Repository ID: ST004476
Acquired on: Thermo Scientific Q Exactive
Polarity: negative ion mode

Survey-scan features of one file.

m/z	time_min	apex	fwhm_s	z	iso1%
97.000	15.82	4.6e5	5	-	-
96.940	15.82	2.2e5	3	-	-
194.937	15.86	1.8e5	40	-	-
96.939	15.86	5.1e5	3	-	-
159.015	15.87	1.1e5	148	-	-
97.000	15.88	5.0e5	2	-	-
106.041	15.90	2.5e5	1	-	-
178.884	15.91	1.3e5	20	-	-
97.000	15.92	4.4e5	1	-	-
197.895	15.92	2.2e5	21	1	14
97.000	15.94	5.1e5	3	-	-
96.938	15.95	5.1e5	5	-	-
390.900	16.03	3.2e5	36	-	-
97.000	16.03	5.2e5	2	-	-
96.939	16.05	5.4e5	2	-	-
76.970	16.05	2.4e5	11	-	-
98.974	16.07	4.5e5	24	-	-
97.000	16.08	5.2e5	4	-	-
97.000	16.09	3.6e5	1	-	-
97.001	16.10	4.8e5	2	-	-
512.822	16.11	1.4e5	35	-	-
96.939	16.15	5.3e5	7	-	-
488.877	16.17	1.1e5	34	-	-
96.938	16.20	2.6e5	2	-	-
97.000	16.20	5.1e5	7	-	-
352.890	16.20	1.8e5	44	-	-
98.974	16.21	4.6e5	9	-	-
96.939	16.22	3.7e5	4	-	-
236.902	16.23	1.6e5	141	-	-
334.879	16.25	3.4e5	42	1	8
432.856	16.26	1.2e5	36	-	-
96.939	16.27	3.8e5	3	-	-
254.913	16.29	7.7e5	134	-	-
97.001	16.29	4.8e5	5	-	-
314.880	16.29	1.7e5	112	-	-
96.939	16.31	4.5e5	4	-	-
134.895	16.32	2.0e5	15	-	-
97.000	16.34	4.4e5	4	-	-
76.970	16.34	2.8e5	20	-	-
98.967	16.35	1.2e5	19	-	-
97.000	16.38	4.0e5	3	-	-
96.939	16.40	3.9e5	4	-	-
87.009	16.40	4.2e5	17	-	-
97.000	16.43	3.8e5	2	-	-
146.966	16.43	1.2e5	3	-	-
97.001	16.47	2.7e5	3	-	-
128.035	16.48	2.7e5	15	-	-
116.978	16.48	1.4e5	4	-	-
116.072	16.48	5.6e5	75	-	-
76.970	16.48	3.0e5	13	-	-
95.980	16.49	3.4e5	3	-	-
134.926	16.49	1.8e5	10	-	-
156.928	16.50	6.0e5	2	-	-
96.939	16.50	3.4e5	3	-	-
139.976	16.51	1.6e5	11	-	-
216.994	16.51	1.4e5	11	-	-
116.960	16.52	4.2e5	9	-	-
171.102	16.53	1.5e5	559	-	-
160.949	16.53	7.2e5	11	-	-
196.926	16.53	4.6e5	9	-	-
87.009	16.53	4.1e5	16	-	-
97.001	16.53	3.0e5	2	-	-
96.977	16.53	2.2e5	14	-	-
194.937	16.53	1.8e5	9	-	-
298.861	16.53	1.3e5	7	-	-
234.900	16.53	1.1e5	9	-	-
330.879	16.54	5.2e5	8	-	-
252.892	16.54	4.6e5	7	-	-
230.913	16.54	2.8e5	9	-	-
272.837	16.54	1.2e5	8	-	-
292.923	16.54	9.4e5	9	1	5
141.072	16.54	3.0e5	2	-	-
290.934	16.54	2.5e5	9	-	-
143.071	16.54	2.0e5	173	-	-
334.838	16.54	1.6e5	6	-	-
107.036	16.54	1.5e5	4	-	-
132.946	16.55	5.7e5	12	-	-
196.944	16.55	3.9e5	10	-	-
95.980	16.55	3.2e5	10	-	-
296.882	16.55	3.0e5	7	-	-
238.859	16.55	2.0e5	7	-	-
390.900	16.55	1.4e5	7	-	-
258.945	16.55	1.3e5	7	-	-
97.000	16.56	2.8e5	2	-	-
134.943	16.56	1.9e5	11	-	-
151.061	16.56	1.8e5	171	-	-
212.957	16.56	6.7e5	8	-	-
392.880	16.56	1.6e5	9	-	-
394.859	16.56	1.1e5	6	-	-
294.903	16.57	8.8e5	7	-	-
318.864	16.57	3.1e5	5	-	-
320.843	16.57	1.3e5	4	-	-
137.036	16.57	1.2e5	84	-	-
143.970	16.57	2.6e5	10	-	-
276.853	16.57	1.5e5	5	-	-
256.947	16.58	9.0e5	8	-	-
142.975	16.58	6.9e5	12	-	-
296.901	16.58	2.1e5	6	-	-
157.986	16.58	1.4e5	10	-	-
195.950	16.58	1.2e5	10	-	-
216.928	16.58	8.1e5	8	-	-
100.986	16.58	5.5e5	3	-	-
310.934	16.58	4.1e5	14	-	-
156.001	16.58	4.0e5	195	-	-
280.908	16.58	3.5e5	6	-	-
412.882	16.58	1.9e5	5	-	-
222.885	16.58	1.6e5	6	-	-
354.924	16.58	1.5e5	10	-	-
282.887	16.58	1.4e5	5	-	-
256.863	16.58	1.4e5	5	-	-
380.864	16.58	1.3e5	4	-	-
312.932	16.58	1.1e5	6	-	-
139.994	16.58	1.1e5	10	-	-
378.885	16.59	2.1e5	5	-	-
194.908	16.59	1.6e5	6	-	-
97.000	16.59	2.5e5	6	-	-
272.895	16.59	2.1e5	5	-	-
132.057	16.59	1.1e5	3	-	-
314.905	16.60	8.5e5	6	-	-
316.903	16.60	1.5e5	5	-	-
416.898	16.60	1.4e5	6	-	-
378.904	16.60	1.1e5	5	-	-
156.929	16.60	8.6e5	5	-	-
376.906	16.60	5.2e5	6	-	-
392.937	16.60	3.6e5	11	-	-
334.895	16.60	2.7e5	5	-	-
374.926	16.60	2.6e5	7	-	-
134.973	16.60	2.0e5	9	-	-
352.861	16.60	1.2e5	4	-	-
312.916	16.60	1.1e5	4	-	-
304.888	16.60	1.1e5	3	-	-
178.934	16.61	5.0e5	7	-	-
144.975	16.61	4.9e5	3	-	-
129.056	16.61	3.9e5	229	-	-
180.952	16.61	3.7e5	7	-	-
260.879	16.61	3.0e5	5	-	-
214.939	16.61	3.0e5	7	-	-
240.890	16.61	1.9e5	5	-	-
400.867	16.61	1.7e5	5	-	-
336.887	16.61	1.7e5	6	-	-
460.888	16.61	1.3e5	3	-	-
326.851	16.61	1.3e5	4	-	-
204.913	16.61	9.0e5	5	-	-
158.995	16.61	9.0e5	12	-	-
302.890	16.61	6.1e5	6	-	-
244.905	16.61	3.7e5	6	-	-
256.921	16.61	3.7e5	6	-	-
274.960	16.61	2.5e5	8	-	-
120.035	16.61	1.3e5	94	-	-
386.872	16.61	1.2e5	3	-	-
318.921	16.62	7.7e5	6	-	-
458.909	16.62	3.0e5	7	-	-
296.958	16.62	2.7e5	7	-	-
338.866	16.62	1.2e5	4	-	-
157.054	16.63	8.4e5	4	-	-
85.999	16.63	6.3e5	7	-	-
396.908	16.63	4.4e5	6	-	-
362.911	16.63	3.0e5	6	-	-
222.942	16.63	1.9e5	7	-	-
158.939	16.63	1.6e5	4	-	-
322.892	16.63	1.6e5	6	-	-
342.882	16.63	1.4e5	5	-	-
296.942	16.63	1.2e5	4	-	-
277.953	16.63	1.1e5	5	-	-
126.905	16.63	3.7e5	16	-	-
198.981	16.63	2.7e5	7	-	-
474.883	16.63	1.4e5	5	-	-
295.963	16.63	1.4e5	4	-	-
100.986	16.64	7.9e5	12	-	-
172.958	16.64	3.5e5	6	-	-
264.934	16.64	2.9e5	7	-	-
82.030	16.64	1.5e5	33	-	-
356.963	16.64	1.4e5	2	-	-
135.045	16.64	1.1e5	1	-	-
101.981	16.65	3.8e5	4	-	-
384.893	16.65	3.8e5	5	-	-
378.961	16.65	2.0e5	7	-	-
338.950	16.65	1.6e5	7	-	-
310.879	16.65	1.4e5	12	-	-
264.953	16.65	4.4e5	8	-	-
400.924	16.65	4.2e5	7	-	-
346.937	16.65	3.9e5	7	-	-
188.939	16.65	3.6e5	8	-	-
326.909	16.65	2.7e5	5	-	-
362.929	16.65	2.2e5	6	-	-
197.986	16.65	2.0e5	6	-	-
240.998	16.65	1.8e5	7	-	-
436.927	16.65	1.8e5	5	-	-
418.890	16.65	1.5e5	6	-	-
370.898	16.65	1.4e5	4	-	-
145.971	16.65	1.3e5	4	-	-
92.025	16.65	1.2e5	5	-	-
224.916	16.65	1.2e5	5	-	-
164.978	16.65	1.2e5	9	-	-
348.916	16.65	1.2e5	6	-	-
136.962	16.65	1.1e5	2	-	-
482.927	16.66	2.7e5	6	-	-
474.940	16.66	2.3e5	6	-	-
526.917	16.66	1.9e5	4	-	-
278.947	16.66	1.3e5	7	-	-
286.916	16.66	8.9e5	7	-	-
162.960	16.66	7.6e5	8	-	-
540.912	16.66	2.6e5	7	-	-
96.939	16.66	2.1e5	3	-	-
420.953	16.66	1.7e5	5	-	-
135.045	16.66	1.7e5	1	-	-
444.933	16.66	1.6e5	4	-	-
224.978	16.66	1.2e5	3	-	-
500.894	16.66	1.1e5	8	-	-
458.966	16.67	7.8e5	9	-	-
320.913	16.67	2.8e5	8	-	-
402.916	16.67	2.8e5	7	-	-
141.067	16.67	2.4e5	2	-	-
478.912	16.67	2.0e5	7	-	-
564.930	16.67	2.0e5	5	-	-
444.914	16.67	2.0e5	6	-	-
322.976	16.67	1.8e5	5	-	-
502.956	16.67	1.7e5	3	-	-
244.963	16.67	1.2e5	3	-	-
408.911	16.67	1.2e5	4	-	-
154.947	16.67	1.2e5	5	-	-
345.952	16.67	1.1e5	3	-	-
279.990	16.67	4.8e5	10	1	15
228.932	16.67	2.6e5	7	-	-
466.896	16.67	2.6e5	5	-	-
248.960	16.67	2.0e5	7	-	-
548.899	16.67	1.9e5	5	-	-
148.061	16.67	1.7e5	94	-	-
490.914	16.67	1.4e5	5	-	-
140.968	16.67	1.4e5	3	-	-
283.029	16.67	1.3e5	13	-	-
161.944	16.67	1.2e5	3	-	-
542.891	16.67	1.2e5	6	-	-
162.940	16.68	6.9e5	4	-	-
198.965	16.68	1.4e5	5	-	-
154.062	16.68	8.3e5	10	-	-
83.025	16.68	5.0e5	5	-	-
109.041	16.68	3.4e5	8	-	-
141.053	16.68	1.7e5	4	-	-
118.041	16.68	1.4e5	30	-	-
105.046	16.68	1.2e5	2	-	-
358.953	16.69	4.4e5	14	-	-
91.030	16.69	2.4e5	2	-	-
196.994	16.69	2.2e5	4	-	-
73.029	16.69	7.8e5	3	-	-
368.919	16.69	6.6e5	7	-	-
428.940	16.69	2.8e5	5	-	-
420.972	16.69	1.7e5	2	-	-
113.993	16.70	1.8e5	7	-	-
305.197	16.70	1.6e5	2	-	-
181.090	16.70	1.5e5	3	-	-
96.939	16.70	1.1e5	4	-	-
512.922	16.70	1.1e5	4	-	-
270.942	16.70	8.9e5	9	-	-
144.975	16.70	7.1e5	9	-	-
524.938	16.70	6.9e5	9	-	-
157.053	16.70	4.2e5	11	-	-
287.977	16.70	2.6e5	2	-	-
630.902	16.70	2.1e5	6	-	-
572.917	16.70	1.4e5	6	-	-
518.930	16.70	1.4e5	7	-	-
279.982	16.70	1.3e5	6	-	-
132.057	16.70	1.2e5	3	-	-
323.003	16.70	1.1e5	3	-	-
450.922	16.71	4.9e5	8	-	-
510.943	16.71	3.2e5	9	-	-
540.969	16.71	2.7e5	5	-	-
484.920	16.71	2.7e5	6	-	-
584.959	16.71	2.7e5	8	-	-
638.890	16.71	1.9e5	7	-	-
306.919	16.71	1.7e5	2	-	-
728.936	16.71	1.4e5	3	-	-
646.932	16.71	1.4e5	2	-	-
654.920	16.71	1.2e5	8	-	-
486.898	16.71	1.2e5	4	-	-
496.948	16.71	1.2e5	6	-	-
362.987	16.71	4.1e5	9	-	-
240.947	16.71	3.9e5	10	-	-
232.965	16.71	1.3e5	2	-	-
330.963	16.72	2.9e5	7	-	-
428.959	16.72	2.2e5	3	-	-
388.922	16.72	1.8e5	3	-	-
321.992	16.72	1.7e5	13	-	-
483.935	16.72	1.5e5	2	-	-
419.977	16.72	1.4e5	3	-	-
772.925	16.72	1.3e5	4	-	-
247.977	16.72	1.2e5	8	-	-
460.964	16.72	1.2e5	6	-	-
346.955	16.72	2.8e5	6	-	-
99.038	16.72	2.6e5	11	-	-
712.905	16.72	2.0e5	3	-	-
510.962	16.72	1.9e5	2	-	-
600.933	16.72	1.6e5	2	-	-
452.902	16.72	1.5e5	7	-	-
97.001	16.72	1.4e5	7	-	-
548.956	16.73	6.5e5	13	-	-
304.939	16.73	4.8e5	10	-	-
280.984	16.73	4.6e5	10	-	-
532.925	16.73	4.5e5	8	-	-
227.004	16.73	3.3e5	6	-	-
180.930	16.73	2.6e5	16	-	-
329.979	16.73	2.2e5	4	-	-
690.923	16.73	1.9e5	7	-	-
470.924	16.73	1.9e5	9	-	-
608.920	16.73	1.8e5	6	-	-
666.962	16.73	1.7e5	3	-	-
166.983	16.73	9.2e5	8	-	-
466.953	16.73	7.9e5	13	-	-
101.061	16.73	5.5e5	31	-	-
486.982	16.73	4.6e5	27	-	-
245.997	16.73	3.0e5	12	-	-
566.924	16.73	2.1e5	2	-	-
157.087	16.73	1.8e5	8	-	-
720.892	16.73	1.2e5	4	-	-
380.935	16.74	9.1e5	13	-	-
121.031	16.74	4.3e5	23	-	-
179.976	16.74	2.2e5	13	-	-
156.005	16.74	1.5e5	5	-	-
565.940	16.74	1.7e5	2	-	-
434.948	16.75	8.1e5	14	-	-
258.986	16.75	5.8e5	13	-	-
614.929	16.75	4.5e5	12	-	-
592.946	16.75	4.4e5	9	-	-
525.998	16.75	2.2e5	9	-	-
660.954	16.75	1.7e5	6	-	-
520.945	16.75	1.4e5	3	-	-
404.979	16.75	3.1e5	10	-	-
99.038	16.75	2.8e5	17	-	-
556.944	16.75	2.4e5	4	-	-
592.968	16.75	2.0e5	3	-	-
794.908	16.75	1.5e5	5	-	-
247.984	16.76	7.2e5	19	-	-
100.010	16.76	6.0e5	25	-	-
180.038	16.76	5.0e5	8	-	-
648.928	16.76	1.9e5	4	-	-
599.954	16.76	1.7e5	2	-	-
181.035	16.76	3.2e5	5	-	-
267.091	16.76	1.7e5	3	-	-
135.045	16.76	1.5e5	7	-	-
221.031	16.77	1.8e5	6	-	-
595.949	16.77	1.6e5	2	-	-
462.938	16.77	5.4e5	14	-	-
120.017	16.77	4.3e5	8	-	-
412.967	16.77	4.0e5	11	-	-
704.918	16.77	2.4e5	6	-	-
198.975	16.77	2.0e5	2	-	-
236.065	16.77	1.9e5	4	-	-
644.451	16.77	1.8e5	3	-	-
424.981	16.77	1.7e5	2	-	-
242.965	16.77	1.6e5	6	-	-
568.985	16.78	8.7e5	26	-	-
197.048	16.78	7.9e5	10	-	-
494.969	16.78	6.2e5	15	-	-
630.959	16.78	5.9e5	13	-	-
180.041	16.78	5.3e5	9	-	-
561.946	16.78	2.8e5	2	-	-
98.975	16.78	2.3e5	14	-	-
475.949	16.78	1.9e5	5	-	-
837.976	16.78	1.6e5	3	-	-
614.957	16.78	1.3e5	2	-	-
570.963	16.78	2.3e5	2	-	-
101.011	16.78	2.2e5	1	-	-
732.013	16.78	1.6e5	4	-	-
516.951	16.79	8.3e5	15	-	-
652.966	16.79	2.5e5	1	-	-
82.003	16.79	4.7e5	8	-	-
742.958	16.79	2.5e5	2	-	-
468.945	16.80	5.8e5	17	-	-
386.942	16.80	5.6e5	20	-	-
622.916	16.80	3.6e5	2	-	-
248.986	16.80	3.4e5	11	-	-
346.010	16.80	2.8e5	8	-	-
713.968	16.80	2.8e5	1	-	-
626.943	16.80	2.6e5	5	-	-
606.941	16.80	6.0e5	10	-	-
224.015	16.80	5.6e5	21	-	-
340.989	16.80	2.8e5	5	-	-
643.949	16.80	1.9e5	9	-	-
442.965	16.80	1.8e5	4	-	-
674.948	16.81	5.0e5	9	-	-
778.934	16.81	4.1e5	5	-	-
639.955	16.81	2.8e5	2	-	-
554.459	16.81	2.6e5	4	-	-
264.008	16.81	2.5e5	13	-	-
647.942	16.81	2.4e5	3	-	-
122.025	16.81	2.1e5	8	-	-
802.896	16.81	1.9e5	1	-	-
616.985	16.81	1.2e5	6	-	-
500.977	16.81	7.3e5	22	-	-
542.968	16.81	2.2e5	3	-	-
345.221	16.81	1.9e5	28	-	-
818.927	16.81	1.1e5	5	-	-
83.025	16.82	5.2e5	3	-	-
544.940	16.82	3.6e5	9	-	-
201.020	16.82	3.0e5	20	-	-
265.075	16.82	2.8e5	8	-	-
98.025	16.82	2.5e5	4	-	-
91.030	16.82	1.8e5	2	-	-
82.003	16.82	5.8e5	5	-	-
696.931	16.82	5.0e5	14	-	-
